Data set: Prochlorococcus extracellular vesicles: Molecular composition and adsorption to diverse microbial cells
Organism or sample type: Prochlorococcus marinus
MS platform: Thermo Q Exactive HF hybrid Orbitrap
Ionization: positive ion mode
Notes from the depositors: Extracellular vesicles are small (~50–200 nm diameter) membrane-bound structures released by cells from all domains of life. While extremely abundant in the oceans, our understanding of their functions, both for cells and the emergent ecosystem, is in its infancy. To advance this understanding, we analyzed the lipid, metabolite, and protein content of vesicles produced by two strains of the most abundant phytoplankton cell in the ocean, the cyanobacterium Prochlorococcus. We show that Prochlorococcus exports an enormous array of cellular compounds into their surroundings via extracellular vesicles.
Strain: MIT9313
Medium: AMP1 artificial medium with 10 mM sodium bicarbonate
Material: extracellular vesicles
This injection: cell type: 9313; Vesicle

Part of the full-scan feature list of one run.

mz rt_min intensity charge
748.778 24.37 2.8e6 -
686.778 24.37 2.4e6 -
810.778 24.37 1.3e6 -
668.742 24.37 1.2e6 -
562.778 24.37 1.2e6 -
708.759 24.37 1.1e6 -
730.745 24.37 8.1e5 -
812.663 24.37 7.3e5 -
480.793 24.37 6.7e5 -
184.920 24.38 2.7e7 1
558.831 24.38 7.7e6 1
412.823 24.38 7.1e6 1
580.813 24.38 4.5e6 1
478.795 24.38 4.3e6 -
228.910 24.38 4.3e6 -
496.831 24.38 3.6e6 -
664.796 24.38 3.4e6 1
642.814 24.38 3.2e6 1
434.831 24.38 2.8e6 -
726.796 24.38 2.7e6 -
518.813 24.38 2.6e6 -
456.813 24.38 2.5e6 -
602.795 24.38 1.9e6 -
600.733 24.38 1.8e6 -
452.816 24.38 1.7e6 -
540.795 24.38 1.5e6 -
624.777 24.38 1.4e6 -
282.871 24.38 1.3e6 -
706.697 24.38 1.2e6 -
684.716 24.38 1.1e6 -
80.954 24.38 1.1e6 -
578.752 24.38 1.0e6 -
662.734 24.38 9.2e5 -
786.734 24.38 9.1e5 -
640.725 24.38 9.0e5 -
724.732 24.38 8.1e5 -
640.751 24.38 7.7e5 -
498.829 24.38 6.6e5 -
746.721 24.38 6.5e5 -
374.855 24.38 6.2e5 -
144.927 24.40 1.3e8 1
306.858 24.40 1.6e7 1
372.830 24.40 9.1e6 1
350.848 24.40 7.2e6 1
412.848 24.40 4.9e6 1
290.910 24.40 3.4e6 -
494.768 24.40 3.0e6 -
474.849 24.40 2.7e6 -
680.770 24.40 2.2e6 1
346.851 24.40 2.1e6 -
534.761 24.40 2.0e6 -
764.752 24.40 2.0e6 -
702.752 24.40 1.4e6 -
618.769 24.40 1.2e6 -
616.707 24.40 1.0e6 -
556.769 24.40 8.3e5 -
864.709 24.40 7.5e5 -
722.671 24.40 7.5e5 -
468.791 24.40 6.9e5 -
802.707 24.40 6.8e5 -
678.708 24.40 6.1e5 -
700.688 24.40 6.0e5 -
656.726 24.40 5.8e5 -
266.866 24.41 2.3e7 1
328.866 24.41 6.1e6 1
388.804 24.41 5.0e6 -
574.805 24.41 4.9e6 1
428.797 24.41 3.9e6 -
596.787 24.41 2.7e6 1
284.876 24.41 2.5e6 -
240.886 24.41 2.5e6 -
244.884 24.41 2.3e6 -
658.788 24.41 2.0e6 -
390.867 24.41 1.9e6 -
510.742 24.41 1.7e6 -
450.805 24.41 1.6e6 -
534.787 24.41 1.6e6 -
472.788 24.41 1.3e6 -
185.954 24.41 1.2e6 -
390.802 24.41 1.1e6 -
122.946 24.41 1.1e6 -
550.735 24.41 1.0e6 -
718.725 24.41 9.5e5 -
430.820 24.41 9.2e5 -
430.795 24.41 8.6e5 -
488.762 24.41 7.9e5 -
362.825 24.41 7.2e5 -
634.742 24.41 6.8e5 -
632.680 24.41 5.6e5 -
200.894 24.43 1.5e7 -
322.832 24.43 7.7e6 -
366.822 24.43 3.5e6 -
428.822 24.43 3.1e6 -
590.779 24.43 2.4e6 1
202.892 24.43 2.3e6 -
306.884 24.43 2.1e6 -
512.805 24.43 2.0e6 -
490.823 24.43 1.9e6 -
444.771 24.43 1.8e6 -
612.761 24.43 1.7e6 -
696.744 24.43 1.6e6 -
308.882 24.43 1.5e6 -
94.046 24.43 1.3e6 -
406.841 24.43 1.2e6 -
674.762 24.43 1.2e6 -
758.744 24.43 1.2e6 -
606.754 24.43 9.0e5 -
712.718 24.43 7.7e5 -
368.820 24.43 7.6e5 -
614.759 24.43 6.0e5 -
160.901 24.44 6.7e7 1
282.840 24.44 1.2e7 1
344.840 24.44 3.1e6 -
338.806 24.44 2.3e6 -
404.778 24.44 2.0e6 -
444.797 24.44 1.4e6 -
324.831 24.44 1.4e6 -
382.796 24.44 1.3e6 -
96.928 24.44 1.3e6 -
322.857 24.44 1.1e6 -
528.779 24.44 1.0e6 -
360.814 24.44 9.4e5 -
526.716 24.44 8.6e5 -
346.838 24.44 7.3e5 -
550.761 24.44 7.3e5 -
420.752 24.44 7.0e5 -
446.794 24.44 6.8e5 -
466.779 24.44 6.6e5 -
94.930 24.46 9.2e6 -
216.868 24.46 4.0e6 -
178.873 24.46 3.0e6 -
298.814 24.46 2.9e6 -
260.858 24.46 1.4e6 -
298.845 24.46 1.0e6 -
506.797 24.46 9.0e5 -
628.735 24.46 8.4e5 -
390.828 24.46 7.6e5 -
176.875 24.47 1.3e7 -
242.878 24.47 2.1e6 -
324.856 24.47 1.4e6 1
242.910 24.47 1.4e6 -
274.826 24.47 1.2e6 -
218.866 24.47 9.1e5 -
300.812 24.47 9.0e5 -
340.830 24.47 8.2e5 -
406.802 24.47 5.9e5 -
258.852 24.49 2.3e6 -
218.860 24.49 1.4e6 -
258.884 24.49 1.0e6 -
202.886 24.50 1.2e6 -
202.918 24.52 2.2e6 1
83.061 24.53 3.2e6 1
220.896 24.53 2.4e6 -
236.870 24.53 1.6e6 -
234.834 24.53 8.0e5 -
212.852 24.53 6.7e5 -
161.999 24.53 6.0e5 1
180.904 24.55 5.3e6 -
196.878 24.55 3.5e6 -
174.896 24.55 1.3e6 -
218.891 24.55 1.2e6 1
136.946 24.56 7.3e5 -
114.559 24.56 5.8e5 -
158.922 24.59 2.6e6 -
124.087 24.59 7.2e5 -
113.071 24.59 5.8e5 -
141.113 24.61 1.0e7 -
222.113 24.61 1.9e6 -
183.975 24.61 1.6e6 -
120.973 24.61 8.1e5 1
163.033 24.62 1.0e6 1
98.072 24.64 3.2e6 -
142.948 24.64 3.1e6 -
103.087 24.65 1.3e6 -
122.072 24.65 1.1e6 -
101.071 24.65 1.0e6 -
112.087 24.65 1.0e6 -
140.082 24.65 1.0e6 1
85.077 24.65 9.7e5 -
278.881 24.65 5.8e5 -
99.056 24.67 7.9e5 1
122.007 24.69 9.4e5 1
118.087 24.70 5.0e6 -
214.090 24.70 1.4e6 -
142.117 24.70 6.8e5 -
132.102 24.73 1.1e6 -
97.077 24.75 7.9e5 -
110.072 24.76 1.1e6 -
114.092 24.76 8.3e5 -
223.955 24.78 6.6e5 1
242.999 24.80 8.4e5 1
212.095 24.81 5.7e5 1
119.082 24.86 6.9e5 -
194.118 24.88 6.8e5 -
151.035 24.93 8.0e5 1
124.041 24.93 7.3e5 1
139.018 24.94 3.4e6 1
192.062 24.94 6.6e5 -
300.984 24.94 6.1e5 1
182.078 24.94 5.5e5 -
